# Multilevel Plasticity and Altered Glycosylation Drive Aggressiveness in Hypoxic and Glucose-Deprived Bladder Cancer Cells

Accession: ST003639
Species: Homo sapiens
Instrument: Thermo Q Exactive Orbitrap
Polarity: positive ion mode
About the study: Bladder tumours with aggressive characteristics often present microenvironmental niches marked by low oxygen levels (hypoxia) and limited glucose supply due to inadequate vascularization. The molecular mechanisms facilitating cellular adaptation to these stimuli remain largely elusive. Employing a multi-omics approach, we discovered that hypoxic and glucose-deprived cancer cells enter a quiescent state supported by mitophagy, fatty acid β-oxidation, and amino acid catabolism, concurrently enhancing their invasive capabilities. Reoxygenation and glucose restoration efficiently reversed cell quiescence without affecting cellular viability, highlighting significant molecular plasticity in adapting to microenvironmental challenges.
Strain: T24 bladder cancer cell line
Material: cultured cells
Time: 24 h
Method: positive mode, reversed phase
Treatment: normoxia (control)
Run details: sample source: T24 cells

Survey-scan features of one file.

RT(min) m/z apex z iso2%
12.44 580.459 6.4e4 - -
12.44 577.483 5.6e4 - -
12.44 139.988 5.1e4 - -
12.46 515.482 2.2e5 - -
12.46 556.462 2.0e5 - -
12.46 350.341 9.7e4 - -
12.46 616.510 5.5e4 - -
12.46 614.495 4.7e4 - -
12.48 431.351 1.2e5 - -
12.48 136.011 1.2e5 - -
12.48 270.279 5.9e4 - -
12.48 597.504 5.8e4 - -
12.51 536.451 1.3e5 - -
12.53 776.229 7.1e4 1 -
12.53 494.498 5.5e4 - -
12.53 172.115 5.2e4 - -
12.53 1022.880 4.7e4 - -
12.53 607.488 4.7e4 - -
12.55 136.038 2.9e5 - -
12.57 456.362 4.6e4 - -
12.60 509.456 5.7e4 - -
12.60 242.284 3.9e4 - -
12.62 261.148 2.2e5 - -
12.62 569.474 1.9e5 - -
12.62 134.060 7.2e4 - -
12.62 443.444 4.7e4 - -
12.62 553.500 4.4e4 - -
12.64 397.292 1.1e5 - -
12.64 144.175 1.1e5 - -
12.64 520.442 6.1e4 - -
12.64 308.279 6.0e4 - -
12.64 177.102 5.0e4 - -
12.66 421.366 4.9e4 - -
12.66 577.498 4.7e4 - -
12.69 425.304 8.3e4 - -
12.69 180.064 5.9e4 - -
12.69 836.611 5.0e4 - -
12.69 151.112 4.0e4 - -
12.71 388.342 1.5e5 - -
12.71 705.585 6.1e4 - -
12.71 495.440 4.6e4 - -
12.73 507.442 6.1e4 - -
12.75 256.175 6.0e4 - -
12.75 472.394 5.4e4 - -
12.75 123.055 4.8e4 - -
12.75 463.395 4.8e4 - -
12.78 236.113 5.2e4 - -
12.78 244.191 4.5e4 - -
12.80 610.182 5.1e4 - -
12.80 75.100 4.7e4 - -
12.80 184.073 4.7e4 - -
12.80 603.457 4.2e4 - -
12.82 147.984 5.8e4 - -
12.87 686.200 2.7e5 1 22
12.87 127.112 5.1e4 - -
12.87 565.499 4.4e4 - -
12.87 130.164 4.1e4 - -
12.89 534.458 4.8e4 - -
12.89 151.037 4.5e4 - -
12.89 150.043 4.4e4 - -
12.89 486.409 4.3e4 - -
12.91 401.341 2.5e5 - -
12.91 136.001 6.4e4 - -
12.91 456.362 5.4e4 - -
12.91 466.469 5.3e4 - -
12.91 534.436 4.3e4 - -
12.94 136.038 2.3e5 - -
12.94 312.326 1.3e5 - -
12.94 455.444 4.5e4 - -
12.96 152.033 2.6e5 - -
12.96 136.039 1.5e5 - -
12.96 480.485 9.8e4 - -
12.96 1037.911 4.5e4 - -
12.96 439.413 4.5e4 - -
12.96 150.086 3.8e4 - -
12.98 135.981 2.8e5 - -
12.98 493.497 1.8e5 - -
12.98 604.510 6.2e4 - -
12.98 517.427 5.3e4 - -
12.98 394.346 5.2e4 - -
12.98 172.152 4.9e4 - -
12.98 512.477 4.9e4 - -
12.98 204.102 4.6e4 - -
12.98 148.112 4.2e4 - -
13.00 557.474 2.8e5 - -
13.00 834.593 1.1e5 - -
13.00 522.523 1.1e5 - -
13.00 600.480 5.5e4 - -
13.00 587.485 5.3e4 - -
13.00 1045.877 5.2e4 - -
13.00 579.498 5.1e4 - -
13.00 1025.909 4.6e4 - -
13.00 1013.907 4.0e4 - -
13.03 398.378 4.3e4 - -
13.05 149.060 5.1e4 - -
13.07 628.511 4.7e4 - -
13.09 607.488 5.8e4 - -
13.09 793.589 5.6e4 - -
13.09 744.588 4.2e4 - -
13.09 429.428 4.1e4 - -
13.12 194.080 6.0e4 - -
13.12 161.096 5.2e4 - -
13.12 209.154 4.3e4 - -
13.14 492.485 1.1e5 - -
13.14 494.501 5.6e4 - -
13.16 126.091 5.0e4 - -
13.16 451.413 5.0e4 - -
13.16 123.055 4.6e4 - -
13.16 564.428 4.4e4 - -
13.18 463.395 5.3e4 - -
13.18 105.070 5.0e4 - -
13.18 1022.882 4.0e4 - -
13.21 500.453 5.2e4 - -
13.21 773.586 4.4e4 - -
13.21 121.966 4.4e4 - -
13.21 156.138 4.2e4 - -
13.21 603.457 4.1e4 - -
13.23 136.034 9.8e4 - -
13.23 563.467 7.2e4 - -
13.23 270.279 4.7e4 - -
13.23 214.126 4.6e4 - -
13.25 1009.875 5.5e4 - -
13.25 509.456 5.1e4 - -
13.25 475.414 5.1e4 - -
13.25 163.112 4.8e4 - -
13.25 244.191 4.6e4 - -
13.27 558.523 5.3e4 - -
13.27 565.500 4.0e4 - -
13.30 256.263 6.0e4 - -
13.32 517.427 4.9e4 - -
13.34 466.468 4.7e4 - -
13.34 109.084 4.0e4 - -
13.36 585.469 4.7e4 - -
13.39 538.144 1.4e5 - -
13.39 136.041 8.2e4 - -
13.39 692.557 6.8e4 - -
13.39 1037.909 4.1e4 - -
13.41 135.117 5.2e4 - -
13.41 465.429 5.2e4 - -
13.41 256.175 4.8e4 - -
13.41 130.043 4.5e4 - -
13.43 215.125 7.2e4 - -
13.43 188.143 5.9e4 - -
13.43 86.097 5.8e4 - -
13.43 121.065 4.8e4 - -
13.46 543.499 9.0e4 - -
13.46 475.413 5.1e4 - -
13.46 618.525 4.1e4 - -
13.48 592.510 7.7e4 - -
13.48 496.487 4.9e4 - -
13.48 270.279 4.4e4 - -
13.48 832.237 4.4e4 - -
13.48 813.616 4.2e4 - -
13.48 500.453 4.1e4 - -
13.48 795.606 3.9e4 - -
13.52 508.487 5.8e4 - -
13.52 110.060 4.4e4 - -
13.52 479.444 4.3e4 - -
13.52 130.198 3.8e4 - -
13.55 507.442 6.3e4 - -
13.55 121.966 4.9e4 - -
13.57 536.504 8.5e4 - -
13.57 689.496 7.7e4 - -
13.57 143.126 6.2e4 - -
13.59 510.479 2.7e5 - -
13.59 548.503 1.7e5 - -
13.59 577.483 6.8e4 - -
13.59 107.049 6.0e4 - -
13.59 149.060 6.0e4 - -
13.59 209.154 4.8e4 - -
13.59 139.075 4.1e4 - -
13.59 809.584 4.0e4 - -
13.61 578.495 1.6e5 - -
13.61 170.173 5.9e4 - -
13.61 600.480 5.5e4 - -
13.61 512.477 4.8e4 - -
13.61 475.395 4.7e4 - -
13.64 724.525 5.7e4 - -
13.64 412.393 5.4e4 - -
13.64 509.381 4.9e4 - -
13.64 564.427 4.5e4 - -
13.64 569.437 4.2e4 - -
13.64 148.112 4.1e4 - -
13.64 1049.907 4.0e4 - -
13.66 505.497 2.0e5 - -
13.66 565.483 1.1e5 - -
13.66 792.587 1.0e5 - -
13.66 505.426 5.0e4 - -
13.66 467.444 5.0e4 - -
13.66 1045.876 4.9e4 - -
13.66 172.152 4.8e4 - -
13.68 910.234 6.4e4 - -
13.68 429.428 4.8e4 - -
13.68 314.146 4.7e4 - -
13.68 256.175 4.3e4 - -
13.68 486.409 4.2e4 - -
13.68 151.037 4.1e4 - -
13.68 836.612 4.1e4 - -
13.70 1035.893 5.8e4 - -
13.70 597.504 5.5e4 - -
